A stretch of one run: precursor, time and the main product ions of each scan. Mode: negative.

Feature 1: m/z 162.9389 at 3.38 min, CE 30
Ion m/z   INTENSITY
61.9870   1.000
116.9197  0.092

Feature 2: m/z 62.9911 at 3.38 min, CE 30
Ion m/z   INTENSITY
62.9841   1.000
62.9908   0.302

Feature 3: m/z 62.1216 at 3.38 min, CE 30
Ion m/z   INTENSITY
61.9870   1.000

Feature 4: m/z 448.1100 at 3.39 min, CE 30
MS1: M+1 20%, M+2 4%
Ion m/z   INTENSITY
61.9870   1.000
213.3693  0.013

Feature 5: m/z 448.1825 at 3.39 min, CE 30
Ion m/z   INTENSITY
61.9870   1.000
205.0508  0.013

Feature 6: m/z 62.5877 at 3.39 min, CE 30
Ion m/z   INTENSITY
61.9869   1.000
62.9839   0.028
62.9910   0.009

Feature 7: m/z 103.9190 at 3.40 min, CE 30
Ion m/z   INTENSITY
103.9191  1.000
103.9402  0.005

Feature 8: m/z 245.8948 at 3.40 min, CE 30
Ion m/z   INTENSITY
61.9870   1.000
63.9912   0.014
153.9077  0.017
199.9013  0.404
245.8948  0.413

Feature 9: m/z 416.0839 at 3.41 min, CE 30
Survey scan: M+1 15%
Ion m/z   INTENSITY
61.9870   1.000

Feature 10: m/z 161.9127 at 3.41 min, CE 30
Ion m/z   INTENSITY
61.9870   0.030
115.9196  1.000
115.9398  0.012
161.9128  0.335

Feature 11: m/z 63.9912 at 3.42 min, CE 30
Ion m/z   INTENSITY
63.9913   1.000

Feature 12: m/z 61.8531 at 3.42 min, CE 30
Ion m/z   INTENSITY
61.9870   1.000

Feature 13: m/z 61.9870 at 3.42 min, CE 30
Ion m/z   INTENSITY
61.9870   1.000

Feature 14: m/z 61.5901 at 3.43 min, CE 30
Ion m/z   INTENSITY
61.9870   1.000

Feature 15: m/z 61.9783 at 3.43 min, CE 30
Ion m/z   INTENSITY
61.9870   1.000

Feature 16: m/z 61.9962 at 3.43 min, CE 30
Ion m/z   INTENSITY
61.9870   1.000

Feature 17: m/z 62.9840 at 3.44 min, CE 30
Ion m/z   INTENSITY
62.9841   1.000
62.9910   0.312

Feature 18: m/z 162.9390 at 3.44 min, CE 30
Ion m/z   INTENSITY
61.9870   1.000
79.9564   0.022
115.9194  0.021
116.9197  0.441

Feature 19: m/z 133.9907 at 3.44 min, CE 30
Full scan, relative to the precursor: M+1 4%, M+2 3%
Ion m/z   INTENSITY
79.9560   0.017
80.9639   1.000
133.9908  0.242

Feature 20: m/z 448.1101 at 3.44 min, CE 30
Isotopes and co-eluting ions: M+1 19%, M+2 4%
Ion m/z   INTENSITY
61.9870   1.000

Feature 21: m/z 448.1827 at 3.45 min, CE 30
Ion m/z   INTENSITY
61.9870   1.000

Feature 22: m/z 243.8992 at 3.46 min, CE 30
Ion m/z   INTENSITY
61.9870   1.000
103.9190  0.011
151.9125  0.021
197.9060  0.413
243.8995  0.435

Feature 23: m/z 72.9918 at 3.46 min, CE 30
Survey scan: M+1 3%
Ion m/z   INTENSITY
72.7031   0.010
72.9918   1.000

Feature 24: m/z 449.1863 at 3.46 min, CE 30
Ion m/z   INTENSITY
61.9870   1.000
62.9841   0.020

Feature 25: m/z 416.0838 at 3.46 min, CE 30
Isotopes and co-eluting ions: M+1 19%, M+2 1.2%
Ion m/z   INTENSITY
61.9870   1.000

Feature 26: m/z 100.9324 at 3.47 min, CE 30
Ion m/z   INTENSITY
59.0126   0.019
72.0065   0.011
73.0283   0.051
100.9324  1.000

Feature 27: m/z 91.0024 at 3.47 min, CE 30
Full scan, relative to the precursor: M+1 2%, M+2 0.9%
Ion m/z   INTENSITY
67.1962   0.951
78.1277   1.000
88.9748   0.959

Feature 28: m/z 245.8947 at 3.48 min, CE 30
Ion m/z   INTENSITY
61.9870   1.000
63.9912   0.020
199.9013  0.372
217.9591  0.011
245.8949  0.401

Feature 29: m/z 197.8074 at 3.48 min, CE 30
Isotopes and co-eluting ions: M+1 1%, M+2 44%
Ion m/z   INTENSITY
61.9870   0.050
160.8413  0.293
162.8383  0.776
162.8704  0.009
197.8075  1.000

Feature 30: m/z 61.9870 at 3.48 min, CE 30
Ion m/z   INTENSITY
61.9870   1.000

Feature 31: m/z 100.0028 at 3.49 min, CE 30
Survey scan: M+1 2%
Ion m/z   INTENSITY
53.3396   0.023
56.7263   0.022
57.4626   0.022
72.9918   1.000
88.3260   0.022
98.3006   0.023

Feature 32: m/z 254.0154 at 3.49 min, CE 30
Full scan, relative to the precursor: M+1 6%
Ion m/z   INTENSITY
61.9870   1.000
217.8495  0.025

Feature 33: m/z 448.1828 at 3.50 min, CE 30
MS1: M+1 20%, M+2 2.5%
Ion m/z   INTENSITY
61.9870   1.000

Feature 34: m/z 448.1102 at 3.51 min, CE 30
Ion m/z   INTENSITY
61.9870   1.000

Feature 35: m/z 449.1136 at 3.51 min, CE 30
Ion m/z   INTENSITY
61.9870   1.000
62.9841   0.018

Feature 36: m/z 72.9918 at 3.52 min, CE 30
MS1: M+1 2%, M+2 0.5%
Ion m/z   INTENSITY
72.9918   1.000

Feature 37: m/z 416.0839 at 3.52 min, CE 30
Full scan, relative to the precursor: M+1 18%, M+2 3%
Ion m/z   INTENSITY
61.9870   1.000

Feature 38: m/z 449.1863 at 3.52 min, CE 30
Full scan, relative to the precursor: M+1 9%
Ion m/z   INTENSITY
61.9870   1.000
62.9840   0.019

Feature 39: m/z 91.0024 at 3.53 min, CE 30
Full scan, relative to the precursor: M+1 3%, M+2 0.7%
Ion m/z   INTENSITY
53.2617   1.000
53.8867   0.867

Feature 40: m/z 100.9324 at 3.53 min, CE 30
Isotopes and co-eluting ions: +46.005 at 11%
Ion m/z   INTENSITY
71.0125   0.017
73.0281   0.025
73.9951   0.014
83.9599   0.012
87.8671   0.013
100.9324  1.000

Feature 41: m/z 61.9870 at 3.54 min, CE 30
Ion m/z   INTENSITY
61.9870   1.000

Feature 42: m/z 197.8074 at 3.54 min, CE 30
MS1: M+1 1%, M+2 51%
Ion m/z   INTENSITY
61.9870   0.034
154.0497  0.014
160.8414  0.326
162.8383  0.878
197.8075  1.000

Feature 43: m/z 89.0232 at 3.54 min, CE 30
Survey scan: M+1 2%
Ion m/z   INTENSITY
59.0126   0.154
63.5384   0.029
68.8942   0.029
71.1108   0.027
89.0231   1.000

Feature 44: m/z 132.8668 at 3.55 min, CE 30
Ion m/z   INTENSITY
59.0125   0.040
71.0126   0.032
87.0440   0.011
115.0026  0.036
132.8668  1.000

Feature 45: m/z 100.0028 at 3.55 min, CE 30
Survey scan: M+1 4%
Ion m/z   INTENSITY
59.9038   0.017
68.5993   0.018
72.9918   1.000

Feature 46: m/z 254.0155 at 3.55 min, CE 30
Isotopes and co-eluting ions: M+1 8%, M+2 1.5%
Ion m/z   INTENSITY
61.9870   1.000
217.8499  0.019
218.0238  0.021

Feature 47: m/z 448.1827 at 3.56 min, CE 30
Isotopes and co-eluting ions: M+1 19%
Ion m/z   INTENSITY
61.9870   1.000

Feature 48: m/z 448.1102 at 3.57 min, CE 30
Ion m/z   INTENSITY
61.9870   1.000

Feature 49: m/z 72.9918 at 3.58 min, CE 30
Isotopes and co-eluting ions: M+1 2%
Ion m/z   INTENSITY
72.9918   1.000

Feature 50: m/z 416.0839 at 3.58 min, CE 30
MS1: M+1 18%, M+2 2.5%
Ion m/z   INTENSITY
61.9870   1.000

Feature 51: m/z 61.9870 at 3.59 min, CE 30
Ion m/z   INTENSITY
61.9870   1.000

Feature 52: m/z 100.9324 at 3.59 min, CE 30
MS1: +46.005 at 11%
Ion m/z   INTENSITY
59.0126   0.018
73.0284   0.022
73.9952   0.019
100.9324  1.000

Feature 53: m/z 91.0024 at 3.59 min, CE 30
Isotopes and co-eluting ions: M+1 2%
Ion m/z   INTENSITY
59.2680   1.000
65.4222   0.989
82.4217   0.998

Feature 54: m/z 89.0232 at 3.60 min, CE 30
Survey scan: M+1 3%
Ion m/z   INTENSITY
59.0126   0.091
71.0124   0.076
89.0232   1.000

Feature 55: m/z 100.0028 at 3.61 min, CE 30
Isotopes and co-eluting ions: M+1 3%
Ion m/z   INTENSITY
57.3496   0.011
72.9918   1.000
82.8094   0.010
90.0267   0.010

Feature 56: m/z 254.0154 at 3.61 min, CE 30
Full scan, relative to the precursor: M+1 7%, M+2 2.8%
Ion m/z   INTENSITY
61.9870   1.000

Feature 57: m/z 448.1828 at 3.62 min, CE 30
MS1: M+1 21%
Ion m/z   INTENSITY
61.9870   1.000

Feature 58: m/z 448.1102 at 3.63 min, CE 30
Ion m/z   INTENSITY
61.9870   1.000

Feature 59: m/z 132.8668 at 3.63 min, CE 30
Ion m/z   INTENSITY
59.0125   0.030
71.0125   0.028
96.0144   0.008
115.0027  0.017
132.8668  1.000

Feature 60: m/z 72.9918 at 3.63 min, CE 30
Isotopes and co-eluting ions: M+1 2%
Ion m/z   INTENSITY
72.9918   1.000

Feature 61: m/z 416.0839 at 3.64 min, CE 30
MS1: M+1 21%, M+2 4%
Ion m/z   INTENSITY
61.9870   1.000

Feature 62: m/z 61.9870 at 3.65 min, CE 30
Ion m/z   INTENSITY
61.9870   1.000

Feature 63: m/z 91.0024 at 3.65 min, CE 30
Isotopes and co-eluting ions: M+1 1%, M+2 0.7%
Ion m/z   INTENSITY
91.0283   1.000

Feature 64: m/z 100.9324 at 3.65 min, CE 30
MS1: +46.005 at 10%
Ion m/z   INTENSITY
59.0121   0.025
73.0281   0.029
73.9950   0.020
100.9323  1.000

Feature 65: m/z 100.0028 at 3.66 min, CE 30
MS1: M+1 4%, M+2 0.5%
Ion m/z   INTENSITY
64.7190   0.011
70.5947   0.012
72.9918   1.000
76.4970   0.011

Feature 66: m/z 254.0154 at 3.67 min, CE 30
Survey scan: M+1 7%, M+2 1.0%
Ion m/z   INTENSITY
61.9870   1.000
173.0094  0.016
213.3563  0.026

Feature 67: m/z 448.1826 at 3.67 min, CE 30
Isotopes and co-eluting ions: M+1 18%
Ion m/z   INTENSITY
61.9870   1.000

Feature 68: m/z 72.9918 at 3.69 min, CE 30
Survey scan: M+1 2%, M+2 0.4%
Ion m/z   INTENSITY
72.9918   1.000

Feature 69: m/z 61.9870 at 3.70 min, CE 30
Ion m/z   INTENSITY
61.9870   1.000

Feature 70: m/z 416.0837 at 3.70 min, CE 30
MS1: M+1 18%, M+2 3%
Ion m/z   INTENSITY
61.9870   1.000

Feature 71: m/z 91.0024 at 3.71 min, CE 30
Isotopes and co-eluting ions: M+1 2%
Ion m/z   INTENSITY
50.6973   0.842
60.3643   0.870
69.9583   0.804
77.4248   0.807
83.1314   1.000
89.4691   0.871

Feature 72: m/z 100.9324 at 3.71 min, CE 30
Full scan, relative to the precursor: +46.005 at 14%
Ion m/z   INTENSITY
73.0282   0.024
73.9953   0.022
100.9324  1.000

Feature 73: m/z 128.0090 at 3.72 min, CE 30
Ion m/z   INTENSITY
82.0285   0.305
128.0105  1.000

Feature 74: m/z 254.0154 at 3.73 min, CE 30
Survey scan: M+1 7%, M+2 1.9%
Ion m/z   INTENSITY
61.9870   1.000
173.0082  0.018

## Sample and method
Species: Arabidopsis thaliana
Acquired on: Thermo Q Exactive HF hybrid Orbitrap
Material: plant tissue
Method: HILIC amide, negative mode
Title: Arabidopsis Nit1 knockout metabolomics
Repository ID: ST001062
